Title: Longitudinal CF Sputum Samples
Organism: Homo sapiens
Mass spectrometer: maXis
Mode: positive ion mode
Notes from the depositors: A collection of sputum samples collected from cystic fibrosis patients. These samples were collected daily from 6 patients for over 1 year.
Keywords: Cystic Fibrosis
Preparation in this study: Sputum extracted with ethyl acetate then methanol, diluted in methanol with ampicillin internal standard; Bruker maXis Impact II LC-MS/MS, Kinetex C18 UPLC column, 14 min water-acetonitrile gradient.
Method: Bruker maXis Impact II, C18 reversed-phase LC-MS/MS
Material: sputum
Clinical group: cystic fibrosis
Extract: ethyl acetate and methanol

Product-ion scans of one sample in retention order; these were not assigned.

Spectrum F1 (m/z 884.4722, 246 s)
{"msms": [[159.0904, 16], [215.1382, 16], [287.1300, 13], [380.1515, 13], [398.1628, 40], [399.1811, 19], [497.2292, 24], [622.2806, 44], [625.3059, 13], [640.2922, 26], [641.3040, 23], [642.3414, 100], [643.3406, 42], [739.3624, 55], [740.3610, 14], [843.8680, 13], [880.8663, 18], [884.4626, 89]]}

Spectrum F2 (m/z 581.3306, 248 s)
{"msms": [[86.0973, 54], [120.0823, 21], [129.1025, 67], [132.1010, 23], [159.0867, 21], [185.1251, 19], [187.1423, 19], [215.1372, 30], [226.1183, 47], [227.1767, 27], [229.1498, 25], [233.1525, 34], [247.1420, 20], [263.1365, 34], [523.2137, 21], [523.7147, 19], [579.7495, 75], [581.3317, 100]]}

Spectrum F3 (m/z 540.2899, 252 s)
{"msms": [[86.0974, 4], [120.0811, 6], [132.1033, 4], [166.0857, 5], [173.1270, 51], [201.1221, 22], [229.1151, 8], [229.1535, 13], [249.1207, 11], [263.1382, 100], [264.1412, 16], [277.1205, 8], [279.1705, 4], [299.1726, 5]]}

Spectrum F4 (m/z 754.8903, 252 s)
{"msms": [[129.1027, 11], [187.1421, 6], [229.1560, 8], [263.1367, 12], [386.1639, 5], [460.2199, 7], [473.2699, 6], [528.2578, 7], [607.8144, 12], [641.3386, 6], [664.3452, 9], [735.3618, 6], [746.8770, 7], [751.3650, 6], [752.3722, 10], [752.4449, 6], [753.3663, 13], [754.8920, 100]]}

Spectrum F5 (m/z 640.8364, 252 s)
{"msms": [[120.0801, 16], [132.0988, 17], [180.1012, 19], [201.1209, 14], [215.1355, 14], [229.1532, 55], [230.1606, 13], [243.1668, 20], [263.1005, 15], [263.1375, 100], [264.1443, 13], [326.1705, 13], [512.3046, 15], [528.2590, 13], [533.3030, 16], [585.2935, 16], [638.3861, 13], [638.8856, 14]]}

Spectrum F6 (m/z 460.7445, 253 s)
{"msms": [[120.0816, 100], [173.0997, 16], [185.0562, 23], [187.1398, 15], [191.1186, 17], [201.1215, 24], [202.0815, 36], [213.0517, 14], [217.1297, 24], [230.0775, 88], [237.1312, 24], [279.1675, 29], [285.1944, 27], [302.2142, 20], [362.2068, 23], [386.1622, 14], [429.2218, 14], [431.2571, 87]]}

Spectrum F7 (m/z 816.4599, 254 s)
{"msms": [[120.0804, 18], [159.0902, 18], [227.1754, 21], [272.1748, 38], [287.1720, 19], [297.1561, 32], [315.1626, 42], [483.2353, 19], [501.2451, 34], [517.2955, 19], [586.3348, 27], [596.3225, 47], [597.3165, 19], [614.3275, 54], [615.3286, 21], [727.4207, 27], [813.4164, 19], [816.4621, 100]]}

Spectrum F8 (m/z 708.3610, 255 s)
{"msms": [[120.0814, 14], [159.0907, 17], [229.1536, 14], [231.1681, 25], [263.1369, 17], [280.1639, 19], [298.1742, 21], [415.2534, 100], [416.2568, 31], [430.1600, 29], [431.1427, 25], [562.3235, 75], [563.3309, 22], [584.2700, 19], [640.8188, 36], [641.3135, 22], [684.2867, 15], [708.3622, 22]]}

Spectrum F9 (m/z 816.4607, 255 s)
{"msms": [[86.0964, 11], [159.0901, 16], [249.1211, 16], [272.1729, 22], [277.1161, 12], [314.1461, 11], [315.1635, 33], [428.2482, 33], [483.2398, 17], [501.2444, 31], [517.2997, 18], [541.3350, 15], [586.3307, 15], [596.3135, 23], [614.3340, 29], [727.4070, 20], [728.4094, 12], [816.4619, 100]]}

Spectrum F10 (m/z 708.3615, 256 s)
{"msms": [[86.0954, 22], [120.0829, 20], [187.1089, 15], [231.1696, 35], [280.1656, 14], [314.1505, 15], [412.1436, 13], [415.2533, 100], [416.2568, 27], [430.1548, 39], [431.1602, 17], [463.2507, 31], [562.3231, 58], [563.3249, 26], [640.8124, 38], [641.3250, 19], [684.2875, 14], [705.3253, 14]]}

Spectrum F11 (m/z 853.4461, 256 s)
{"msms": [[215.1364, 19], [216.1008, 27], [315.1607, 18], [487.2134, 14], [612.2919, 29], [613.3028, 20], [645.3687, 13], [720.3675, 13], [785.3437, 16], [808.0060, 14], [849.3837, 17], [849.4658, 16], [849.9404, 17], [850.4085, 35], [850.8840, 14], [851.3843, 21], [851.4599, 17], [853.4414, 100]]}

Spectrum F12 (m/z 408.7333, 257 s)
{"msms": [[130.0655, 12], [144.0818, 11], [159.0921, 41], [187.0861, 26], [198.1280, 17], [200.1428, 20], [227.1536, 21], [252.1296, 15], [255.1474, 17], [269.1595, 18], [272.1751, 100], [273.1797, 26], [297.1539, 11], [300.1722, 33], [307.1337, 11], [315.1651, 18], [340.1613, 10], [370.1489, 10]]}

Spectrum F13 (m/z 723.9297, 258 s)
{"msms": [[120.0796, 15], [215.1373, 12], [229.1546, 73], [230.1554, 15], [316.1491, 100], [317.1527, 20], [362.1665, 13], [401.2303, 19], [425.7734, 29], [429.2380, 55], [430.2362, 25], [509.8204, 42], [510.3208, 34], [539.2573, 18], [544.2677, 12], [566.8661, 14], [722.4161, 18], [723.9318, 71]]}

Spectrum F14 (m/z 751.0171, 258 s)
{"msms": [[182.0799, 27], [229.1534, 100], [232.1241, 29], [263.1422, 19], [482.2987, 18], [507.2343, 19], [617.2834, 18], [624.6249, 19], [681.3174, 19], [681.8119, 20], [747.3901, 19], [747.4366, 19], [748.3928, 23], [748.4250, 22], [749.0407, 28], [749.3375, 24], [749.3746, 36], [749.4146, 27]]}

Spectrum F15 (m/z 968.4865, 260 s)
{"msms": [[187.1056, 6], [243.1385, 6], [315.1761, 5], [539.2812, 5], [554.2644, 6], [673.0343, 5], [699.3088, 5], [729.3777, 10], [754.8674, 5], [854.4676, 5], [854.5217, 11], [855.5117, 17], [881.3802, 5], [949.9918, 6], [965.5215, 8], [966.3115, 7], [966.5095, 18], [968.4900, 100]]}

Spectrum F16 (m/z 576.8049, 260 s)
{"msms": [[120.0806, 100], [201.1217, 38], [217.1329, 35], [219.1492, 88], [220.1502, 20], [229.1496, 30], [243.1685, 16], [245.1302, 20], [247.1442, 41], [279.1680, 16], [300.1515, 40], [362.2064, 69], [363.2092, 22], [417.2477, 17], [476.2134, 15], [507.2867, 15], [564.3187, 50], [576.8002, 26]]}

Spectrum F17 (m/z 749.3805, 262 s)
{"msms": [[136.0777, 15], [185.0889, 17], [229.1517, 100], [249.1252, 11], [263.1389, 21], [300.1662, 11], [348.1539, 21], [383.2302, 10], [413.2864, 9], [482.2913, 9], [589.2821, 10], [596.3214, 12], [636.3599, 10], [745.4193, 81], [746.4335, 75], [747.3680, 9], [747.4223, 37], [749.3774, 89]]}

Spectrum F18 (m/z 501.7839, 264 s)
{"msms": [[86.0971, 42], [159.0920, 100], [159.1102, 70], [187.1056, 22], [199.1793, 24], [201.1199, 19], [202.0833, 24], [203.1391, 73], [259.2013, 21], [269.1574, 22], [272.1715, 22], [287.1693, 19], [297.1544, 32], [315.1638, 21], [355.1699, 17], [373.1886, 86], [400.2537, 20], [486.2733, 31]]}

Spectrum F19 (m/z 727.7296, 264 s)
{"msms": [[120.0795, 28], [136.0759, 10], [187.1432, 100], [188.1471, 22], [197.1278, 11], [203.1462, 13], [215.1379, 45], [229.1578, 15], [336.1560, 13], [426.1956, 16], [545.2589, 11], [564.2936, 11], [647.3335, 13], [686.3587, 17], [706.1044, 11], [710.2875, 14], [712.2974, 10], [727.7225, 37]]}

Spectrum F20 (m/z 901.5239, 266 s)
{"msms": [[302.1389, 12], [314.1686, 12], [397.2133, 11], [415.2156, 52], [416.2160, 12], [427.2573, 19], [500.3033, 30], [510.2928, 16], [528.3007, 74], [529.3022, 22], [623.3694, 14], [641.3883, 56], [642.3848, 19], [657.3430, 15], [658.3531, 9], [770.4287, 53], [771.4410, 13], [901.5225, 100]]}

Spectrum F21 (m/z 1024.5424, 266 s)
{"msms": [[229.1509, 6], [235.1136, 4], [248.1291, 4], [272.1778, 4], [353.1963, 4], [415.2283, 4], [434.2631, 4], [439.1858, 5], [487.2841, 4], [525.2104, 4], [644.8245, 4], [666.5270, 5], [670.3200, 4], [710.4150, 4], [729.3661, 4], [901.5128, 4], [1001.4575, 4], [1024.5441, 100]]}

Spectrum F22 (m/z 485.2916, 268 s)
{"msms": [[86.0969, 34], [118.0868, 21], [120.0801, 73], [141.1027, 21], [169.0958, 54], [169.1319, 30], [197.1273, 31], [199.1806, 91], [201.1216, 20], [215.1051, 18], [227.1747, 35], [229.1176, 22], [229.1544, 100], [244.1095, 22], [316.1669, 48], [365.2187, 24], [430.2083, 35], [431.1940, 29]]}

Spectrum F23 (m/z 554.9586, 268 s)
{"msms": [[86.0951, 26], [120.0807, 29], [184.0731, 43], [185.1663, 14], [202.0799, 32], [203.0839, 30], [213.1614, 14], [230.0763, 100], [243.1323, 14], [258.1079, 14], [281.1077, 21], [324.1927, 16], [343.1562, 32], [433.2146, 15], [445.2277, 15], [446.2702, 16], [471.7324, 19], [522.3113, 33]]}

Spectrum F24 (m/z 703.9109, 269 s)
{"msms": [[184.0736, 30], [229.1170, 26], [229.1559, 100], [242.1505, 18], [243.1305, 20], [263.1378, 19], [314.1691, 22], [342.2081, 41], [426.1972, 31], [427.2487, 19], [470.2638, 33], [471.2611, 47], [556.2955, 24], [583.3354, 43], [584.3513, 37], [701.4200, 31], [702.4034, 26], [703.9133, 19]]}

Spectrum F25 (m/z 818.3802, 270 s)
{"msms": [[215.1404, 14], [245.1879, 14], [263.1409, 10], [344.1851, 12], [376.2279, 11], [444.2433, 13], [529.3367, 12], [539.3185, 16], [554.2917, 10], [557.3274, 100], [558.3288, 35], [572.2941, 15], [573.2988, 13], [685.3751, 22], [686.3766, 12], [814.4089, 11], [815.4299, 11], [816.4811, 12]]}

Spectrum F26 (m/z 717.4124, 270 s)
{"msms": [[132.1011, 33], [227.1731, 20], [229.1549, 50], [233.1486, 34], [245.1316, 22], [246.0908, 41], [263.1421, 20], [358.2089, 26], [359.1729, 75], [360.2073, 30], [459.2521, 27], [471.3004, 35], [472.2577, 44], [571.3270, 59], [576.3087, 18], [600.3378, 40], [714.9089, 21], [717.4130, 100]]}

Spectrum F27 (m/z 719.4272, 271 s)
{"msms": [[229.1552, 29], [233.1503, 17], [246.0898, 54], [341.2150, 19], [358.2203, 26], [359.1736, 86], [360.2124, 19], [440.2902, 31], [458.2388, 37], [472.2577, 55], [473.2536, 20], [474.2519, 19], [543.3221, 18], [571.3211, 51], [572.3294, 29], [717.4139, 100], [717.7441, 73], [719.4307, 50]]}

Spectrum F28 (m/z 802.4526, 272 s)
{"msms": [[86.0987, 29], [173.0943, 33], [242.1529, 24], [243.1313, 29], [275.1584, 37], [302.1332, 97], [387.2293, 23], [415.2167, 100], [416.2220, 26], [431.1781, 24], [483.2768, 24], [500.3111, 31], [510.2977, 46], [528.2994, 75], [529.3078, 39], [657.3425, 37], [714.3516, 32], [802.4508, 37]]}

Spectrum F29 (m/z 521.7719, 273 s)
{"msms": [[120.0815, 100], [121.0839, 7], [166.0845, 8], [184.0762, 7], [201.1208, 6], [213.0852, 7], [217.1323, 19], [245.1348, 9], [249.1237, 10], [251.1214, 6], [263.1396, 40], [267.1310, 15], [279.1652, 10], [360.1562, 5], [389.2635, 9], [417.2548, 15], [512.7661, 26], [513.2637, 8]]}

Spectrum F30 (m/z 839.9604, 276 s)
{"msms": [[223.0198, 6], [229.1496, 19], [263.1336, 7], [379.2098, 7], [412.2164, 8], [440.2088, 10], [510.7400, 7], [539.2693, 14], [610.3416, 7], [681.7795, 7], [689.3296, 8], [725.3820, 7], [758.4291, 8], [834.4090, 9], [836.0352, 9], [836.4236, 12], [837.8258, 8], [839.9593, 100]]}

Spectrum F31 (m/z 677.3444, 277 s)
{"msms": [[120.0813, 44], [159.0915, 20], [174.0854, 28], [202.0842, 63], [263.1435, 15], [288.2017, 15], [331.1394, 37], [349.1483, 100], [350.1508, 15], [417.2465, 20], [448.2179, 31], [564.3079, 32], [565.3168, 17], [577.3094, 24], [668.8414, 13], [669.3364, 16], [674.3209, 13], [677.3411, 86]]}

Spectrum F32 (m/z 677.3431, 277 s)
{"msms": [[120.0810, 49], [157.0614, 17], [174.0881, 50], [202.0807, 77], [207.1120, 17], [219.1465, 15], [288.2024, 32], [331.1386, 40], [349.1516, 91], [350.1539, 28], [417.2433, 20], [448.2181, 31], [503.2705, 13], [564.3167, 51], [565.3140, 12], [577.3036, 13], [668.8369, 29], [677.3409, 100]]}

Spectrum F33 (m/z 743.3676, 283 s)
{"msms": [[166.0867, 14], [184.0703, 13], [246.0824, 12], [333.1208, 15], [397.2771, 15], [432.1918, 11], [462.1703, 16], [480.1878, 13], [561.2468, 15], [564.3115, 13], [615.3018, 11], [677.6724, 30], [678.3243, 15], [688.3493, 10], [693.3109, 14], [734.3532, 15], [740.9036, 11], [743.3637, 100]]}

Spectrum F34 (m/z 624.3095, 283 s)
{"msms": [[102.0471, 6], [110.0713, 7], [120.0812, 10], [185.1613, 12], [202.1306, 6], [213.1590, 10], [215.1416, 7], [243.1082, 6], [247.1081, 100], [248.1147, 28], [360.1975, 7], [532.1875, 6], [554.3267, 7], [559.4924, 8], [575.2786, 6], [621.6099, 6], [622.0252, 25], [622.3690, 6]]}

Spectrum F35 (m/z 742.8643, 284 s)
{"msms": [[104.0506, 17], [184.0735, 9], [246.0890, 52], [247.0912, 11], [288.1982, 15], [333.1212, 22], [435.1637, 13], [448.2178, 14], [462.1837, 17], [463.1699, 16], [480.1845, 17], [564.3137, 30], [565.3206, 10], [579.2537, 20], [677.3127, 9], [677.4133, 10], [734.8506, 11], [742.8602, 100]]}

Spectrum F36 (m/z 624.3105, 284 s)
{"msms": [[110.0758, 5], [120.0828, 7], [136.0712, 5], [185.1643, 20], [229.1549, 7], [247.1107, 100], [248.1134, 17], [249.1100, 12], [265.1532, 5], [328.1842, 7], [328.2252, 5], [371.2249, 5], [529.1957, 6], [531.2108, 5], [604.2805, 7], [621.3384, 6], [622.0343, 14], [624.3118, 8]]}

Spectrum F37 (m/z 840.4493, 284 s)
{"msms": [[120.0813, 10], [229.1551, 11], [327.1284, 22], [381.1794, 15], [412.2167, 17], [440.2123, 85], [441.2101, 10], [511.2925, 13], [512.2943, 15], [539.2780, 100], [540.2864, 31], [571.3030, 11], [571.8097, 14], [704.3657, 11], [757.4145, 13], [837.7573, 11], [838.3964, 17], [840.4451, 19]]}

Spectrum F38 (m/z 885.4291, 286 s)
{"msms": [[229.1535, 13], [321.1519, 7], [349.1480, 15], [363.1490, 28], [416.1971, 6], [434.1898, 12], [448.2115, 12], [626.2759, 9], [703.8571, 10], [790.3771, 8], [796.8796, 18], [797.3889, 13], [832.4077, 18], [832.9074, 14], [833.4125, 10], [882.4143, 6], [882.4619, 7], [885.4280, 100]]}

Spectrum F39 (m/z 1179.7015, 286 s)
{"msms": [[441.2550, 6], [442.2673, 12], [443.2627, 8], [530.2590, 6], [543.2780, 5], [720.4333, 12], [721.4334, 7], [738.4526, 8], [739.4310, 56], [740.4410, 17], [741.4330, 7], [838.5049, 8], [965.4911, 6], [1027.5808, 7], [1149.1776, 6], [1157.2740, 6], [1175.2251, 9], [1179.7020, 100]]}

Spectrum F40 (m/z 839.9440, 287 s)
{"msms": [[86.0946, 15], [216.1003, 22], [267.1386, 19], [344.1601, 17], [349.1556, 29], [381.1768, 29], [494.2548, 21], [560.2433, 19], [583.8112, 29], [600.3162, 21], [668.8251, 16], [706.3947, 13], [732.3456, 16], [756.9089, 40], [757.4041, 36], [830.9384, 35], [831.4529, 21], [839.9440, 100]]}

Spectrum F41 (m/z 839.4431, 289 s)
{"msms": [[120.0825, 51], [187.0707, 53], [216.1013, 35], [276.1187, 88], [347.1574, 65], [349.1485, 99], [448.2220, 71], [449.2179, 35], [616.3318, 38], [703.8604, 51], [704.3498, 73], [745.3760, 33], [756.8978, 32], [757.4072, 31], [796.8889, 72], [797.3824, 100], [830.9348, 33], [839.4439, 77]]}

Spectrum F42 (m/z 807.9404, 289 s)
{"msms": [[86.1098, 6], [184.0724, 10], [229.1545, 100], [230.1571, 13], [263.1381, 9], [472.2616, 6], [635.8281, 6], [644.3391, 7], [693.8643, 24], [694.8755, 7], [719.3273, 7], [726.5068, 6], [767.7236, 7], [799.4122, 7], [803.6315, 6], [805.3787, 7], [805.7904, 6], [807.9405, 17]]}

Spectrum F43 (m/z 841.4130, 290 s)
{"msms": [[120.0792, 11], [187.0711, 6], [202.0853, 10], [258.1108, 7], [276.1171, 23], [347.1577, 15], [349.1467, 21], [448.2166, 15], [449.2152, 7], [677.2855, 7], [703.8441, 6], [704.3495, 13], [796.8961, 8], [797.3879, 12], [830.9807, 6], [832.3943, 6], [839.4479, 9], [841.4138, 100]]}

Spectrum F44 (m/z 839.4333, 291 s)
{"msms": [[120.0782, 50], [187.0698, 86], [202.0794, 44], [276.1122, 59], [321.1548, 50], [344.1828, 45], [347.1587, 42], [373.1545, 34], [431.2104, 37], [450.2270, 38], [460.2404, 60], [612.2973, 49], [613.3067, 36], [641.0097, 38], [703.8587, 71], [796.8932, 100], [797.8867, 48], [830.4351, 37]]}

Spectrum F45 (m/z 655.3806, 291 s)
{"msms": [[200.1408, 18], [212.1044, 45], [229.1544, 19], [246.0907, 36], [325.1869, 26], [359.1783, 67], [440.2855, 21], [442.2668, 100], [443.2733, 30], [444.2768, 17], [458.2442, 24], [472.2605, 93], [473.2645, 27], [509.2696, 17], [543.3387, 16], [571.3235, 66], [572.3314, 24], [622.3574, 24]]}

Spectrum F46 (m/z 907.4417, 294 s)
{"msms": [[258.1106, 14], [347.1890, 9], [582.3212, 11], [627.5363, 8], [769.8860, 10], [788.8740, 11], [809.3425, 10], [815.3159, 10], [839.0423, 9], [862.4386, 19], [862.9265, 9], [863.4242, 11], [870.5531, 10], [888.1802, 10], [904.4745, 30], [904.9562, 37], [905.0836, 9], [907.4368, 100]]}

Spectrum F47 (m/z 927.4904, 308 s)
{"msms": [[136.0812, 8], [389.2322, 12], [589.2476, 8], [665.3816, 9], [711.7009, 9], [763.3425, 9], [765.8704, 9], [777.9399, 11], [826.4603, 9], [839.1914, 9], [861.9702, 8], [863.9250, 8], [915.4915, 8], [923.0118, 100], [924.0109, 60], [924.4625, 9], [925.1494, 8], [925.5186, 10]]}

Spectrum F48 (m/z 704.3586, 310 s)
{"msms": [[113.0695, 16], [172.1124, 18], [174.0839, 13], [182.0808, 12], [184.0737, 100], [185.0780, 13], [217.1352, 59], [218.1357, 18], [229.1544, 79], [230.1618, 14], [245.1321, 35], [261.1270, 13], [300.1870, 16], [339.2888, 13], [340.2823, 14], [536.3195, 12], [616.8350, 12], [685.6859, 13]]}

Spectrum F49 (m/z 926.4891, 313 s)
{"msms": [[922.0117, 100], [923.0125, 62], [924.0112, 25]]}

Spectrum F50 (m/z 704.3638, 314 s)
{"msms": [[120.0779, 12], [172.1156, 14], [184.0726, 50], [203.1024, 9], [217.1363, 100], [218.1357, 12], [231.0951, 10], [245.1288, 30], [281.1482, 13], [346.1859, 8], [448.2236, 8], [554.2972, 8], [592.1264, 8], [636.9987, 8], [682.0480, 8], [699.1819, 10], [699.3714, 10], [704.3596, 12]]}

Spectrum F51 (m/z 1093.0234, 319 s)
{"msms": [[263.1434, 22], [348.1595, 15], [458.2509, 16], [520.7579, 17], [626.6245, 16], [835.5234, 16], [885.2266, 18], [902.4251, 18], [913.2616, 15], [947.4653, 15], [1015.7799, 15], [1022.2914, 15], [1034.1250, 15], [1049.0284, 20], [1055.4952, 16], [1079.6393, 16], [1089.9716, 15], [1093.0311, 100]]}

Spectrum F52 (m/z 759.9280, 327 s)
{"msms": [[167.0286, 10], [184.0730, 100], [185.0853, 12], [244.0959, 10], [264.2692, 13], [274.0924, 20], [275.0936, 12], [339.2869, 15], [366.1379, 42], [521.5124, 10], [616.5709, 10], [630.3508, 10], [633.0059, 10], [687.8104, 12], [705.1344, 10], [757.9348, 12], [758.1886, 12], [758.4071, 12]]}

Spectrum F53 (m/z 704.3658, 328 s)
{"msms": [[86.0968, 4], [120.0830, 6], [129.0981, 4], [184.0737, 100], [185.0746, 10], [202.0810, 4], [217.1354, 9], [339.2865, 19], [349.1458, 10], [636.6759, 6], [666.0093, 5], [695.8687, 4], [698.3530, 5], [704.3750, 5]]}

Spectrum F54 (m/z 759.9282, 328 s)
{"msms": [[84.0840, 9], [130.0714, 8], [166.0872, 8], [184.0724, 100], [204.0849, 8], [249.1827, 9], [274.0917, 29], [366.1415, 34], [489.1520, 8], [520.5023, 13], [521.5086, 15], [536.5574, 9], [537.3062, 8], [639.3837, 10], [677.0529, 10], [685.8731, 8], [732.8911, 9], [736.5505, 9]]}

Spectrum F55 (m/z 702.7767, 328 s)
{"msms": [[86.0986, 8], [110.0729, 11], [120.0819, 7], [129.1038, 10], [136.0728, 13], [155.0121, 9], [184.0721, 100], [185.1630, 6], [202.0778, 8], [217.1347, 6], [227.0969, 7], [245.1289, 9], [337.2687, 13], [339.2824, 16], [340.2959, 8], [457.2654, 6], [571.9985, 6], [666.3956, 6]]}

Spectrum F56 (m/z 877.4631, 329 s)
{"msms": [[173.1273, 33], [201.1258, 56], [216.0984, 49], [295.1639, 59], [382.1960, 70], [495.2767, 68], [515.2278, 39], [630.8229, 35], [665.3945, 35], [670.3721, 35], [721.3832, 49], [730.3796, 40], [777.3569, 32], [777.9235, 100], [778.4257, 90], [778.9146, 50], [793.4467, 32], [794.4446, 33]]}

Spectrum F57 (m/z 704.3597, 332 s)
{"msms": [[120.0820, 5], [174.0899, 11], [184.0717, 100], [185.0709, 6], [186.0808, 5], [201.1281, 4], [217.1380, 7], [337.2752, 6], [339.2818, 6], [349.1490, 4], [463.2130, 4], [577.0530, 5], [688.2763, 4], [697.6864, 4], [702.5851, 5], [704.3575, 7]]}

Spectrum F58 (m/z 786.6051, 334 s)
{"msms": [[184.0731, 100], [185.0751, 10], [197.0790, 6], [242.1482, 8], [339.2826, 6], [404.2437, 6], [586.3458, 7], [601.5137, 8], [602.5168, 6], [603.5328, 31], [605.5484, 80], [609.7454, 6], [704.0095, 6], [708.0776, 6], [782.9612, 7], [784.2181, 6], [784.5920, 16], [785.0841, 7]]}

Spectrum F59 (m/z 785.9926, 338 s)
{"msms": [[184.0723, 100], [185.0708, 12], [237.1221, 8], [279.1863, 7], [387.2172, 8], [481.2504, 7], [577.0952, 7], [603.5334, 35], [604.5369, 9], [605.5456, 77], [642.5967, 9], [668.4299, 13], [668.9415, 7], [695.6926, 8], [722.4225, 7], [742.3053, 7], [782.8589, 7], [785.9930, 36]]}

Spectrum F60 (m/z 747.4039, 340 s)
{"msms": [[86.0980, 4], [104.0530, 5], [184.0718, 100], [185.0741, 11], [186.0729, 4], [258.1445, 5], [283.1336, 4], [361.2729, 5], [387.2872, 4], [589.8394, 4], [603.5331, 6], [605.5478, 20], [606.5532, 11], [744.5932, 19], [745.5981, 16]]}

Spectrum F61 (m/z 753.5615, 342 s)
{"msms": [[307.3039, 10], [361.2750, 100], [362.2733, 43], [364.2591, 18], [387.2894, 17], [389.3040, 26], [392.2898, 10], [397.2133, 11], [561.7866, 10], [578.2855, 10], [601.5737, 13], [611.5338, 22], [612.5429, 14], [613.5468, 14], [676.1083, 10], [692.7947, 15], [735.7614, 10], [750.5390, 18]]}

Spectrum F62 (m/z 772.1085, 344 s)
{"msms": [[86.0954, 11], [184.0701, 100], [185.0798, 13], [229.1153, 16], [326.1726, 7], [359.2330, 8], [508.3636, 13], [543.6273, 8], [586.7354, 12], [675.0389, 7], [693.8823, 8], [699.0055, 12], [714.7597, 10], [719.6086, 8], [742.9972, 8], [770.1545, 8], [770.3781, 10], [770.6042, 41]]}

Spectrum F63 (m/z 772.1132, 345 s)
{"msms": [[125.0704, 8], [132.1027, 8], [184.0729, 100], [185.0727, 9], [215.1359, 8], [228.1310, 9], [259.0608, 7], [377.0877, 7], [469.9360, 7], [471.7770, 7], [542.9352, 8], [549.0582, 7], [581.2949, 7], [768.7923, 10], [769.1685, 10], [769.6180, 11], [770.3560, 7], [770.6107, 35]]}

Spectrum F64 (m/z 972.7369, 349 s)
{"msms": [[110.0681, 10], [120.0840, 10], [264.2664, 65], [265.2781, 16], [336.7044, 9], [612.6174, 10], [613.6190, 10], [614.6310, 15], [628.6147, 12], [630.6157, 100], [631.6155, 48], [632.6242, 15], [821.4265, 9], [843.3899, 9], [856.4243, 8], [871.3003, 12], [954.7217, 23], [955.7161, 12]]}

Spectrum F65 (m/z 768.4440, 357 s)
{"msms": [[184.0722, 100], [213.1623, 6], [243.1326, 8], [272.1612, 8], [327.2026, 9], [393.2292, 8], [404.1959, 6], [498.2806, 8], [516.2699, 9], [518.2911, 7], [520.5101, 7], [619.4000, 6], [625.5166, 12], [627.5396, 6], [649.9053, 9], [732.4800, 7], [766.5854, 7], [768.4510, 11]]}

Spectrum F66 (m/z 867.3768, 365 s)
{"msms": [[137.0585, 5], [264.2728, 6], [415.2179, 5], [437.1964, 8], [453.1669, 100], [454.1761, 21], [455.1711, 12], [603.5485, 6], [604.5320, 6], [605.5466, 11]]}

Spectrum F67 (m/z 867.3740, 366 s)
{"msms": [[437.1902, 18], [438.1944, 12], [453.1681, 100], [454.1693, 21], [455.1675, 11], [603.5347, 13], [605.5478, 6], [606.5458, 5]]}

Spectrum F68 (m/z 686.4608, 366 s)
{"msms": [[119.0835, 13], [123.0448, 4], [129.1010, 6], [254.2474, 100], [255.2513, 15], [271.1380, 6], [272.2564, 8], [273.2616, 5], [437.1935, 36], [438.1979, 12], [470.2193, 5], [588.0149, 4], [656.8688, 6]]}

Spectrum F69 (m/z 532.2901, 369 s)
{"msms": [[115.0858, 5], [118.0875, 48], [119.0848, 100], [120.0910, 7], [124.0486, 6], [129.0568, 8], [133.0665, 6], [135.0776, 15], [136.0730, 5], [138.0591, 6], [164.9322, 5], [223.0883, 5], [389.3070, 12], [395.9791, 6], [437.1928, 6], [438.1966, 6], [452.2662, 6], [453.9560, 6]]}

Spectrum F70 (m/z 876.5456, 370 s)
{"msms": [[184.0736, 11], [264.2676, 33], [265.2735, 4], [266.2810, 4], [282.2776, 94], [283.2786, 18], [284.2855, 9], [300.2827, 9], [437.1873, 9], [438.1884, 5], [444.3298, 43], [445.3330, 8], [462.3387, 100], [463.3394, 22], [464.3438, 8], [465.2737, 7], [603.5321, 5]]}

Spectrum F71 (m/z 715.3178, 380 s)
{"msms": [[145.0973, 11], [184.0708, 100], [293.1854, 10], [298.2760, 14], [337.2682, 28], [338.2393, 12], [339.2846, 14], [378.2821, 11], [383.2043, 11], [437.1956, 12], [452.2910, 9], [575.4965, 44], [575.5346, 16], [577.5240, 40], [578.5198, 10], [602.0898, 14], [713.3725, 15], [715.3220, 14]]}

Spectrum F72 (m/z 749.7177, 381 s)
{"msms": [[184.0712, 100], [185.0760, 13], [249.1587, 13], [277.1534, 20], [361.2700, 66], [362.2736, 17], [387.2927, 14], [389.3017, 15], [390.2780, 11], [392.2843, 14], [605.5457, 30], [606.5490, 16], [611.5365, 24], [612.5452, 7], [745.5881, 8], [746.6023, 48], [747.6028, 29], [749.7112, 7]]}

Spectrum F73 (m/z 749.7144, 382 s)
{"msms": [[136.0751, 10], [184.0734, 100], [185.0753, 8], [249.1615, 10], [361.2711, 86], [362.2783, 7], [364.2633, 7], [387.2928, 11], [389.3070, 22], [390.2944, 8], [392.2885, 15], [605.5475, 32], [606.5538, 18], [607.5569, 8], [609.5224, 13], [611.5356, 15], [746.6011, 34], [747.6011, 21]]}

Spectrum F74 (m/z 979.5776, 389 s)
{"msms": [[184.0667, 5], [337.2715, 82], [338.2751, 9], [339.2870, 10], [340.2839, 5], [361.2728, 100], [362.2760, 24], [363.2725, 5], [478.2893, 39], [479.2896, 5], [480.3020, 12], [484.2829, 5], [500.2713, 4], [502.2908, 53], [503.3009, 18], [504.3032, 6], [525.2733, 5], [542.3176, 5]]}
